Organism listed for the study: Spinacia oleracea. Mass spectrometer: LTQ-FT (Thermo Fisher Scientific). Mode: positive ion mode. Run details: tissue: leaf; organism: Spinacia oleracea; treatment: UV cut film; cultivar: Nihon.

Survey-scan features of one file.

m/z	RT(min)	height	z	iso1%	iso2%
810.416	1.85	5.2e5	2	83	-
810.416	3.11	3.4e5	2	89	-
810.416	3.30	4.0e5	2	86	-
810.416	4.42	3.8e5	2	87	-
325.113	6.38	1.2e6	1	10	1
381.080	6.38	3.9e4	-	-	-
384.150	6.38	3.2e4	1	12	-
417.161	6.47	4.7e5	1	15	-
455.117	6.47	1.7e5	1	14	-
593.216	6.47	1.3e5	-	-	-
434.187	6.47	3.5e4	-	-	-
235.164	6.50	3.0e5	-	-	-
394.904	6.50	1.2e5	-	-	-
425.280	6.50	9.3e4	-	-	-
921.418	6.50	8.7e4	-	-	-
649.399	6.53	6.4e4	-	-	-
352.244	6.56	2.8e6	1	15	-
469.324	6.56	2.8e6	1	20	2
586.403	6.56	1.9e6	1	28	-
235.165	6.56	1.1e6	1	10	-
703.482	6.56	8.9e5	1	37	-
766.478	6.56	1.1e5	-	-	-
552.848	6.56	1.0e5	-	-	-
614.273	6.56	1.0e5	-	-	-
507.280	6.56	9.6e4	-	-	-
883.557	6.56	9.5e4	-	-	-
789.775	6.56	9.3e4	-	-	-
394.891	6.56	8.6e4	-	-	-
502.585	6.56	8.0e4	-	-	-
425.265	6.56	7.8e4	-	-	-
460.704	6.56	7.8e4	-	-	-
425.257	6.56	5.4e4	-	-	-
368.564	6.56	5.4e4	-	-	-
502.574	6.56	5.0e4	-	-	-
460.692	6.56	4.4e4	-	-	-
368.558	6.56	4.3e4	-	-	-
820.561	6.59	3.9e5	1	46	-
614.263	6.59	1.3e5	-	-	-
552.838	6.59	1.0e5	-	-	-
394.885	6.59	7.4e4	-	-	-
460.698	6.59	6.6e4	-	-	-
624.359	6.59	4.2e4	-	-	-
614.252	6.59	3.4e4	-	-	-
691.056	6.61	1.0e5	-	-	-
1382.068	6.61	7.0e4	-	-	-
921.399	6.61	6.9e4	-	-	-
614.280	6.61	6.9e4	-	-	-
1105.670	6.61	6.3e4	-	-	-
394.895	6.61	5.7e4	-	-	-
502.591	6.61	5.4e4	-	-	-
460.710	6.61	5.0e4	-	-	-
425.271	6.61	4.9e4	-	-	-
118.086	6.61	4.8e4	-	-	-
502.595	6.61	4.8e4	-	-	-
368.569	6.61	4.2e4	-	-	-
353.085	6.70	3.2e4	-	-	-
810.415	6.73	6.6e4	2	85	-
214.051	6.73	3.6e4	-	-	-
427.095	6.76	3.2e5	-	-	-
465.052	6.76	3.7e4	-	-	-
552.858	6.76	3.4e4	-	-	-
293.064	6.78	9.0e4	-	-	-
255.108	6.78	5.9e4	-	-	-
376.038	6.78	4.7e4	-	-	-
1382.080	6.78	4.1e4	-	-	-
233.149	6.78	3.8e4	-	-	-
769.212	6.78	3.6e4	-	-	-
370.171	6.81	4.8e5	1	11	-
635.180	6.81	7.3e4	-	-	-
691.044	6.81	7.1e4	-	-	-
614.262	6.81	6.5e4	-	-	-
789.762	6.81	5.3e4	-	-	-
552.838	6.81	5.3e4	-	-	-
400.181	6.81	4.2e4	-	-	-
394.888	6.81	4.2e4	-	-	-
502.581	6.81	3.8e4	-	-	-
232.138	6.81	3.5e4	-	-	-
460.708	6.83	5.4e4	-	-	-
1065.315	6.83	3.7e4	-	-	-
458.179	6.83	3.5e4	-	-	-
235.181	6.83	3.2e4	-	-	-
458.187	6.86	8.7e5	1	18	3
800.304	6.86	2.3e5	1	34	-
1142.421	6.86	1.2e5	1	47	-
325.113	6.95	4.5e5	1	12	2
649.219	6.95	1.1e5	1	26	-
487.166	6.95	5.4e4	1	25	-
381.080	6.98	1.3e5	1	14	7
1027.358	6.98	6.2e4	1	51	16
1369.475	6.98	4.8e4	1	82	-
505.177	7.05	4.8e4	1	20	-
685.241	7.08	2.5e5	1	26	5
343.124	7.08	1.5e5	1	16	-
667.230	7.08	1.1e5	1	24	4
847.294	7.08	6.0e4	1	31	8
1189.411	7.08	5.8e4	1	58	15
723.197	7.11	1.1e5	1	26	6
360.150	7.11	7.3e4	1	15	-
702.268	7.11	6.4e4	1	22	-
885.250	7.11	3.6e4	1	30	-
287.124	7.17	2.6e5	1	13	-
629.241	7.17	2.0e5	1	23	-
677.181	7.17	1.2e5	-	-	-
263.017	7.17	3.4e4	-	-	-
791.294	7.17	3.1e4	-	-	-
543.133	7.20	1.3e5	1	18	10
522.204	7.20	4.8e4	1	16	-
235.181	7.20	4.1e4	1	20	-
255.098	7.26	6.1e4	-	-	-
664.118	7.28	2.2e5	-	-	-
325.043	7.28	8.0e4	-	-	-
332.562	7.28	7.2e4	-	-	-
342.140	7.37	3.3e4	-	-	-
460.203	7.43	1.4e5	1	17	-
360.150	7.58	6.0e4	-	-	-
235.181	7.58	4.9e4	-	-	-
381.080	7.61	8.2e4	1	12	-
235.181	7.73	5.0e4	1	18	-
235.181	7.94	5.0e4	-	-	-
235.181	8.22	5.0e4	-	-	-
235.181	8.90	4.9e4	-	-	-
308.091	9.09	1.5e5	1	11	5
235.181	9.27	4.7e4	1	17	-
811.419	9.55	6.0e4	-	-	-
235.181	9.55	4.9e4	-	-	-
235.181	9.70	4.6e4	1	18	-
235.181	10.14	4.3e4	-	-	-
235.181	10.43	4.8e4	1	18	-
348.071	10.49	2.4e5	-	-	-
308.091	10.54	3.5e5	1	9	-
500.119	10.54	6.9e4	-	-	-
330.119	10.57	3.6e4	-	-	-
664.118	10.60	5.6e4	1	26	-
428.576	10.60	3.4e4	2	31	-
332.562	10.60	3.4e4	2	27	-
423.018	10.63	3.6e4	-	-	-
230.990	10.63	3.2e4	-	-	-
385.062	10.65	3.1e4	-	-	-
235.181	10.81	4.7e4	-	-	-
403.097	10.87	5.9e4	1	9	-
499.111	10.90	5.3e4	2	37	-
595.125	10.90	4.9e4	2	46	-
691.138	11.00	4.2e4	2	53	-
235.181	11.13	4.7e4	1	20	-
613.160	11.23	3.6e4	1	22	9
307.084	11.26	1.3e5	1	3	-
235.181	11.32	5.0e4	-	-	-
235.181	11.77	4.7e4	-	-	-
235.180	11.91	4.7e4	-	-	-
278.573	12.11	1.8e5	-	-	-
556.139	12.11	6.0e4	-	-	-
235.181	12.11	4.9e4	-	-	-
332.134	12.14	8.1e4	-	-	-
403.097	12.16	7.2e4	-	-	-
691.069	12.16	3.3e4	-	-	-
307.083	12.19	2.1e6	1	1	-
613.160	12.19	8.2e5	1	19	8
307.585	12.19	3.6e5	-	-	-
308.082	12.19	1.4e5	-	-	-
330.060	12.30	6.7e4	-	-	-
235.181	12.46	5.4e4	-	-	-
245.077	12.63	3.9e4	1	9	-
398.202	12.69	4.1e4	-	-	-
346.055	12.69	3.2e4	-	-	-
235.181	12.78	6.4e4	1	15	-
348.071	12.78	4.0e4	-	-	-
376.162	12.78	3.4e4	-	-	-
182.081	12.89	5.9e4	1	15	-
182.081	12.89	5.7e4	1	16	-
223.108	12.89	3.3e4	-	-	-
268.104	13.03	8.9e5	1	10	-
173.128	13.03	3.9e4	-	-	-
614.289	13.03	3.9e4	-	-	-
691.070	13.03	3.8e4	-	-	-
789.790	13.03	3.3e4	-	-	-
552.859	13.03	3.1e4	-	-	-
235.181	13.18	6.4e4	-	-	-
235.181	13.28	6.6e4	-	-	-
284.099	13.34	1.1e5	1	10	-
323.070	13.44	4.9e4	2	26	-
655.171	13.60	5.5e4	-	-	-
731.300	13.89	6.8e4	3	91	-
731.467	13.89	6.3e4	-	-	-
627.116	13.89	6.3e4	-	-	-
626.972	13.89	5.4e4	1	8	-
627.259	13.89	4.5e4	-	-	-
731.801	13.89	3.8e4	-	-	-
334.161	13.99	3.2e4	1	16	-
235.181	14.06	7.5e4	1	12	-
648.175	14.19	3.7e4	-	-	-
235.181	14.45	7.9e4	-	-	-
235.181	14.61	7.2e4	1	19	-
582.276	14.80	4.4e4	-	-	-
402.197	14.80	3.2e4	-	-	-
198.113	14.83	3.9e4	-	-	-
235.181	15.03	8.0e4	-	-	-
359.155	15.12	3.9e4	-	-	-
166.086	15.18	6.8e4	1	8	-
207.113	15.18	5.7e4	1	10	-
207.112	15.18	5.5e4	1	11	-
166.086	15.18	5.2e4	1	11	-
235.181	15.33	8.7e4	1	15	-
651.453	15.36	3.8e4	-	-	-
651.253	15.36	3.4e4	-	-	-
651.653	15.36	3.2e4	-	-	-
384.115	15.43	5.4e4	1	12	-
729.209	15.89	3.5e4	1	33	-
235.181	15.92	9.4e4	-	-	-
434.725	16.18	3.6e4	-	-	-
281.160	16.34	6.0e4	1	16	-
394.165	16.54	5.3e4	-	-	-
235.181	16.60	1.0e5	-	-	-
645.251	16.60	6.3e4	1	38	-
465.202	16.89	9.3e4	1	22	-
346.161	16.98	8.7e4	3	40	-
298.097	16.98	4.0e4	-	-	-
255.091	17.01	3.7e4	2	24	-
460.091	17.04	3.6e4	1	19	-
517.229	17.07	5.7e4	1	20	-
235.181	17.13	8.2e4	1	8	-
255.091	17.29	3.6e4	-	-	-
965.280	17.38	6.8e4	1	41	-
547.454	17.45	4.5e4	2	36	-
307.806	17.48	2.7e5	3	42	-
298.463	17.48	9.6e4	3	39	-
461.206	17.48	4.6e4	-	-	-
656.744	17.48	3.5e4	-	-	-
656.945	17.48	3.4e4	-	-	-
811.920	17.48	3.1e4	-	-	-
235.181	17.50	1.1e5	-	-	-
811.419	17.53	9.2e4	-	-	-
540.613	17.59	3.1e4	-	-	-
205.097	17.62	1.3e5	1	11	-
791.644	17.68	5.1e4	2	82	-
791.393	17.68	3.5e4	2	154	-
633.517	17.71	4.6e5	1	5	-
633.717	17.71	4.5e5	-	-	-
633.918	17.71	3.0e5	-	-	-
633.316	17.71	2.9e5	1	21	-
634.118	17.71	1.4e5	-	-	-
774.244	17.93	3.9e4	1	28	-
235.181	17.96	1.1e5	-	-	-
791.295	18.03	4.6e4	2	49	-
1118.726	18.06	3.2e4	-	-	-
657.167	18.09	7.9e4	1	33	-
288.135	18.22	3.7e4	-	-	-
645.251	18.22	3.2e4	-	-	-
833.237	18.29	8.7e4	1	44	-
691.045	18.55	3.9e4	-	-	-
614.261	18.55	3.8e4	-	-	-
340.829	18.57	1.6e6	3	46	-
331.485	18.57	5.4e5	3	40	-
496.725	18.57	1.6e5	2	41	-
235.181	18.57	1.0e5	-	-	-
341.495	18.57	5.6e4	3	70	-
691.058	18.57	4.9e4	-	-	-
614.277	18.57	4.4e4	-	-	-
789.783	18.57	4.2e4	-	-	-
552.853	18.57	3.8e4	-	-	-
345.161	18.57	3.6e4	3	55	-
1105.668	18.57	3.1e4	-	-	-
510.740	18.60	2.7e5	2	48	-
235.181	18.62	1.3e5	1	15	-
951.263	18.62	4.8e4	-	-	-
691.087	18.62	3.1e4	-	-	-
408.180	18.65	4.5e5	1	16	-
965.281	18.65	4.4e4	1	35	-
691.071	18.70	4.7e4	-	-	-
614.292	18.70	4.7e4	-	-	-
691.051	18.73	7.6e4	-	-	-
614.271	18.73	6.3e4	-	-	-
787.043	18.73	5.8e4	-	-	-
789.770	18.73	5.7e4	-	-	-
552.845	18.73	5.5e4	-	-	-
1382.067	18.73	4.9e4	-	-	-
552.861	18.73	4.0e4	-	-	-
786.541	18.73	3.6e4	1	42	-
394.891	18.73	3.4e4	-	-	-
460.705	18.73	3.4e4	-	-	-
786.794	18.73	3.3e4	2	61	-
502.586	18.73	3.2e4	-	-	-
1048.389	18.76	2.0e6	3	177	-
1157.090	18.76	5.5e4	3	134	-
614.283	18.76	3.7e4	-	-	-
1236.807	18.76	3.7e4	-	-	-
235.181	18.82	1.2e5	1	16	-
607.204	18.82	5.1e4	-	-	-
408.180	18.88	3.6e5	1	15	4
1029.381	18.93	5.1e4	3	172	-
819.221	18.93	3.5e4	1	41	-
1289.365	19.03	3.6e4	1	57	-
1043.057	19.21	1.4e6	3	166	-
235.181	19.24	1.3e5	-	-	-
691.058	19.24	3.8e4	-	-	-
614.280	19.24	3.3e4	-	-	-
965.281	19.27	4.8e4	-	-	-
565.250	19.30	6.0e4	-	-	-
1127.312	19.33	4.6e5	1	50	18
1081.398	19.33	3.9e4	3	194	-
321.155	19.36	3.2e4	-	-	-
563.235	19.40	5.8e4	-	-	-
235.181	19.46	1.0e5	-	-	-
1118.727	19.53	3.3e4	1	83	31
995.269	19.59	3.4e4	1	45	-
1001.374	19.62	2.7e5	3	191	-
1019.380	19.68	1.7e5	3	146	-
469.192	19.68	9.4e4	-	-	-
759.200	19.68	4.5e4	-	-	-
963.363	19.75	1.2e5	3	150	-
614.277	19.75	3.9e4	-	-	-
691.060	19.75	3.8e4	-	-	-
552.851	19.75	3.5e4	-	-	-
789.781	19.75	3.1e4	-	-	-
982.368	19.78	6.7e5	3	167	-
1473.052	19.78	8.6e4	2	136	-
789.208	19.81	7.2e6	1	30	7
1245.105	19.81	1.2e5	3	204	-
657.169	19.81	4.9e4	-	-	-
614.252	19.81	3.2e4	-	-	-
982.037	19.84	4.7e4	-	-	-
981.368	19.84	4.4e4	-	-	-
1264.113	19.87	1.3e5	-	-	-
1263.446	19.87	1.2e5	1	69	-
691.043	19.87	5.0e4	-	-	-
614.264	19.87	5.0e4	-	-	-
1264.782	19.87	4.7e4	-	-	-
789.761	19.87	4.1e4	-	-	-
502.581	19.87	3.2e4	-	-	-
921.382	19.87	3.2e4	-	-	-
1382.042	19.87	3.1e4	-	-	-
425.261	19.87	3.0e4	-	-	-
1000.374	19.90	9.2e5	3	173	-
1006.718	19.90	4.4e4	-	-	-
1006.051	19.90	4.1e4	1	81	-
552.839	19.90	4.1e4	-	-	-
394.888	19.90	3.2e4	-	-	-
1127.315	19.93	4.9e4	1	55	-
461.166	19.93	3.9e4	-	-	-
995.269	19.96	2.3e5	1	45	14
235.181	20.03	1.3e5	-	-	-
863.333	20.03	5.1e4	-	-	-
494.218	20.03	3.5e4	-	-	-
706.273	20.03	3.2e4	-	-	-
1141.328	20.06	2.5e5	1	52	19
647.751	20.06	1.0e5	-	-	-
647.668	20.06	8.2e4	3	71	-
706.820	20.06	6.7e4	-	-	-
387.202	20.06	6.7e4	1	26	-
863.444	20.06	5.1e4	-	-	-
776.898	20.06	4.5e4	-	-	-
648.086	20.06	4.3e4	1	20	-
863.555	20.06	3.5e4	-	-	-
706.911	20.06	3.2e4	-	-	-
706.546	20.10	1.1e5	-	-	-
647.835	20.10	9.9e4	-	-	-
706.638	20.10	8.8e4	-	-	-
777.200	20.10	8.2e4	-	-	-
706.364	20.10	7.7e4	-	-	-
863.223	20.10	7.1e4	-	-	-
647.584	20.10	5.8e4	3	121	-
713.231	20.10	4.1e4	-	-	-
777.101	20.13	1.1e5	-	-	-
706.729	20.13	8.3e4	-	-	-
706.455	20.13	7.7e4	-	-	-
777.000	20.13	7.4e4	-	-	-
776.800	20.13	3.2e4	1	30	-
777.301	20.16	8.1e4	-	-	-
863.110	20.16	4.3e4	-	-	-
776.901	20.19	4.6e4	2	101	-
563.234	20.25	2.8e5	1	23	-
580.261	20.25	4.3e4	-	-	-
235.181	20.28	1.4e5	1	15	-
1009.286	20.28	3.8e4	-	-	-
1127.314	20.32	3.9e4	1	65	-
649.613	20.35	1.4e5	-	-	-
595.561	20.35	5.3e4	-	-	-
906.384	20.35	5.1e4	2	116	-
649.885	20.35	4.2e4	-	-	-
906.131	20.35	3.3e4	2	171	-
540.614	20.35	3.2e4	-	-	-
714.373	20.38	2.5e5	-	-	-
714.273	20.38	2.1e5	-	-	-
714.473	20.38	2.0e5	-	-	-
649.522	20.38	1.8e5	-	-	-
649.430	20.38	1.5e5	-	-	-
714.574	20.38	1.3e5	-	-	-
793.302	20.38	1.0e5	3	189	-
892.715	20.38	9.8e4	-	-	-
892.591	20.38	9.4e4	2	74	-
714.072	20.38	8.3e4	1	11	21
649.795	20.38	7.6e4	1	15	-
595.312	20.38	5.6e4	3	62	-
892.340	20.38	5.4e4	1	37	12
1019.816	20.38	5.0e4	1	20	-
595.645	20.38	4.3e4	-	-	-
1020.244	20.38	4.2e4	-	-	-
893.215	20.38	3.2e4	-	-	-
714.173	20.41	1.8e5	2	52	-
793.525	20.41	1.6e5	3	78	-
649.704	20.41	1.5e5	-	-	-
